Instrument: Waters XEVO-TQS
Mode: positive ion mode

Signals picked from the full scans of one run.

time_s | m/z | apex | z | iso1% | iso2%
74 | 334.307 | 1.3e8 | - | - | -
74 | 334.115 | 1.3e8 | - | - | -
74 | 334.435 | 1.3e8 | - | - | -
74 | 334.051 | 1.3e8 | - | - | -
74 | 333.987 | 1.3e8 | - | - | -
74 | 333.923 | 1.2e8 | - | - | -
74 | 334.499 | 1.2e8 | - | - | -
74 | 334.564 | 1.0e8 | - | - | -
74 | 240.138 | 4.6e7 | - | - | -
74 | 240.266 | 4.5e7 | - | - | -
74 | 240.074 | 4.2e7 | - | - | -
74 | 240.458 | 3.9e7 | - | - | -
74 | 240.394 | 3.8e7 | - | - | -
74 | 239.946 | 3.7e7 | - | - | -
74 | 359.594 | 3.6e7 | - | - | -
74 | 239.882 | 3.5e7 | - | - | -
74 | 240.522 | 3.3e7 | - | - | -
74 | 239.818 | 3.0e7 | - | - | -
75 | 304.860 | 8.9e7 | - | - | -
76 | 304.604 | 1.3e8 | - | - | -
76 | 303.708 | 1.2e8 | - | - | -
76 | 304.668 | 1.1e8 | - | - | -
76 | 305.244 | 9.9e7 | - | - | -
76 | 305.180 | 9.7e7 | - | - | -
76 | 305.116 | 9.6e7 | - | - | -
76 | 305.308 | 9.6e7 | - | - | -
76 | 305.372 | 9.4e7 | - | - | -
76 | 304.988 | 9.1e7 | - | - | -
76 | 305.436 | 8.9e7 | - | - | -
76 | 305.052 | 8.7e7 | - | - | -
76 | 304.732 | 8.5e7 | - | - | -
76 | 304.924 | 8.3e7 | - | - | -
76 | 305.500 | 7.1e7 | - | - | -
76 | 303.644 | 5.8e7 | - | - | -
76 | 305.564 | 5.6e7 | - | - | -
76 | 305.628 | 3.8e7 | - | - | -
77 | 304.796 | 8.0e7 | - | - | -
80 | 513.929 | 1.3e8 | - | - | -
92 | 513.993 | 1.3e8 | - | - | -
94 | 458.623 | 1.3e8 | - | - | -
95 | 331.619 | 1.0e8 | - | - | -
96 | 513.929 | 1.3e8 | - | - | -
98 | 514.634 | 1.3e8 | - | - | -
100 | 513.929 | 1.3e8 | - | - | -
103 | 457.919 | 1.3e8 | - | - | -
105 | 514.634 | 1.3e8 | - | - | -
107 | 458.623 | 1.3e8 | - | - | -
110 | 513.993 | 1.3e8 | - | - | -
114 | 458.623 | 1.3e8 | - | - | -
115 | 514.634 | 1.3e8 | - | - | -
116 | 457.919 | 1.3e8 | - | - | -
117 | 513.993 | 1.3e8 | - | - | -
120 | 458.623 | 1.3e8 | - | - | -
121 | 513.993 | 1.3e8 | - | - | -
127 | 514.634 | 1.3e8 | - | - | -
129 | 514.057 | 1.3e8 | - | - | -
132 | 513.993 | 1.3e8 | - | - | -
138 | 458.047 | 1.3e8 | - | - | -
140 | 514.057 | 1.3e8 | - | - | -
142 | 458.047 | 1.3e8 | - | - | -
144 | 514.569 | 1.3e8 | - | - | -
146 | 458.495 | 1.3e8 | - | - | -
148 | 514.313 | 1.3e8 | - | - | -
148 | 514.121 | 1.3e8 | - | - | -
148 | 514.569 | 1.3e8 | - | - | -
148 | 458.559 | 1.3e8 | - | - | -
148 | 458.047 | 1.3e8 | - | - | -
150 | 514.057 | 1.3e8 | - | - | -
156 | 458.559 | 1.3e8 | - | - | -
156 | 458.495 | 1.3e8 | - | - | -
157 | 514.569 | 1.3e8 | - | - | -
158 | 514.442 | 1.3e8 | - | - | -
159 | 514.185 | 1.3e8 | - | - | -
160 | 514.506 | 1.3e8 | - | - | -
163 | 458.303 | 1.3e8 | - | - | -
164 | 458.111 | 1.3e8 | - | - | -
165 | 514.506 | 1.3e8 | - | - | -
167 | 514.569 | 1.3e8 | - | - | -
167 | 514.442 | 1.3e8 | - | - | -
167 | 458.175 | 1.3e8 | - | - | -
168 | 514.313 | 1.3e8 | - | - | -
169 | 514.506 | 1.3e8 | - | - | -
171 | 514.250 | 1.3e8 | - | - | -
171 | 458.495 | 1.3e8 | - | - | -
171 | 458.367 | 1.3e8 | - | - | -
175 | 514.313 | 1.3e8 | - | - | -
177 | 514.506 | 1.3e8 | - | - | -
177 | 458.303 | 1.3e8 | - | - | -
177 | 458.431 | 1.3e8 | - | - | -
177 | 458.239 | 1.3e8 | - | - | -
185 | 514.313 | 1.3e8 | - | - | -
186 | 514.377 | 1.3e8 | - | - | -
186 | 458.367 | 1.3e8 | - | - | -
186 | 139.945 | 6.4e7 | - | - | -
186 | 139.625 | 4.9e7 | - | - | -
187 | 458.303 | 1.3e8 | - | - | -
187 | 140.009 | 7.2e7 | - | - | -
187 | 139.817 | 6.5e7 | - | - | -
187 | 140.073 | 6.4e7 | - | - | -
187 | 139.689 | 6.3e7 | - | - | -
187 | 140.137 | 6.3e7 | - | - | -
187 | 139.881 | 6.2e7 | - | - | -
187 | 139.753 | 6.0e7 | - | - | -
187 | 140.201 | 5.7e7 | - | - | -
187 | 140.265 | 4.7e7 | - | - | -
187 | 139.561 | 3.6e7 | - | - | -
190 | 458.431 | 1.3e8 | - | - | -
191 | 514.442 | 1.3e8 | - | - | -
191 | 458.367 | 1.3e8 | - | - | -
191 | 458.303 | 1.3e8 | - | - | -
191 | 458.239 | 1.3e8 | - | - | -
191 | 458.495 | 1.3e8 | - | - | -
191 | 458.111 | 1.3e8 | - | - | -
191 | 458.047 | 1.3e8 | - | - | -
191 | 458.175 | 1.3e8 | - | - | -
192 | 757.483 | 5.5e7 | - | - | -
192 | 831.858 | 5.4e7 | - | - | -
192 | 831.986 | 4.9e7 | - | - | -
192 | 832.050 | 4.6e7 | - | - | -
192 | 831.666 | 4.3e7 | - | - | -
192 | 832.498 | 4.2e7 | - | - | -
192 | 832.562 | 3.9e7 | - | - | -
192 | 832.754 | 3.8e7 | - | - | -
192 | 832.626 | 3.8e7 | - | - | -
192 | 833.842 | 3.4e7 | - | - | -
192 | 833.074 | 3.4e7 | - | - | -
192 | 833.522 | 3.2e7 | - | - | -
192 | 833.970 | 3.1e7 | - | - | -
192 | 833.714 | 3.0e7 | - | - | -
192 | 834.034 | 2.9e7 | - | - | -
193 | 514.313 | 1.3e8 | - | - | -
193 | 514.506 | 1.3e8 | - | - | -
193 | 757.867 | 7.8e7 | - | - | -
193 | 758.059 | 7.8e7 | - | - | -
193 | 757.803 | 7.5e7 | - | - | -
193 | 757.739 | 7.2e7 | - | - | -
193 | 758.187 | 6.8e7 | - | - | -
193 | 758.315 | 6.3e7 | - | - | -
193 | 758.443 | 6.2e7 | - | - | -
193 | 758.507 | 6.0e7 | - | - | -
193 | 759.019 | 6.0e7 | - | - | -
193 | 758.955 | 5.9e7 | - | - | -
193 | 758.571 | 5.9e7 | - | - | -
193 | 759.083 | 5.7e7 | - | - | -
193 | 758.699 | 5.5e7 | - | - | -
193 | 758.635 | 5.5e7 | - | - | -
193 | 759.147 | 5.3e7 | - | - | -
193 | 759.915 | 5.1e7 | - | - | -
193 | 831.794 | 5.1e7 | - | - | -
193 | 759.659 | 5.1e7 | - | - | -
193 | 759.851 | 5.1e7 | - | - | -
193 | 759.979 | 4.9e7 | - | - | -
193 | 759.211 | 4.9e7 | - | - | -
193 | 831.922 | 4.9e7 | - | - | -
193 | 831.730 | 4.8e7 | - | - | -
193 | 759.339 | 4.8e7 | - | - | -
193 | 759.595 | 4.8e7 | - | - | -
193 | 685.859 | 4.8e7 | - | - | -
193 | 760.107 | 4.8e7 | - | - | -
193 | 685.219 | 4.6e7 | - | - | -
193 | 760.043 | 4.6e7 | - | - | -
193 | 760.299 | 4.4e7 | - | - | -
193 | 760.235 | 4.4e7 | - | - | -
193 | 831.602 | 4.4e7 | - | - | -
193 | 832.818 | 4.3e7 | - | - | -
193 | 832.306 | 4.2e7 | - | - | -
193 | 832.370 | 4.2e7 | - | - | -
193 | 832.434 | 4.1e7 | - | - | -
193 | 831.538 | 3.9e7 | - | - | -
193 | 832.882 | 3.9e7 | - | - | -
193 | 831.474 | 3.7e7 | - | - | -
193 | 757.355 | 3.5e7 | - | - | -
193 | 832.946 | 3.5e7 | - | - | -
193 | 833.202 | 3.4e7 | - | - | -
193 | 760.491 | 3.4e7 | - | - | -
193 | 760.427 | 3.3e7 | - | - | -
193 | 833.138 | 3.3e7 | - | - | -
193 | 833.394 | 3.3e7 | - | - | -
193 | 833.266 | 3.2e7 | - | - | -
193 | 833.778 | 3.2e7 | - | - | -
193 | 833.586 | 3.1e7 | - | - | -
193 | 833.650 | 3.1e7 | - | - | -
193 | 686.371 | 3.1e7 | - | - | -
193 | 834.098 | 3.0e7 | - | - | -
193 | 831.410 | 2.9e7 | - | - | -
193 | 760.811 | 2.9e7 | - | - | -
194 | 683.746 | 8.3e7 | - | - | -
194 | 683.810 | 8.2e7 | - | - | -
194 | 684.195 | 8.0e7 | - | - | -
194 | 757.931 | 7.7e7 | - | - | -
194 | 757.995 | 7.5e7 | - | - | -
194 | 757.675 | 7.1e7 | - | - | -
194 | 757.611 | 7.1e7 | - | - | -
194 | 684.322 | 6.9e7 | - | - | -
194 | 684.258 | 6.9e7 | - | - | -
194 | 683.554 | 6.5e7 | - | - | -
194 | 684.387 | 6.4e7 | - | - | -
194 | 758.251 | 6.3e7 | - | - | -
194 | 757.547 | 6.3e7 | - | - | -
194 | 758.379 | 6.1e7 | - | - | -
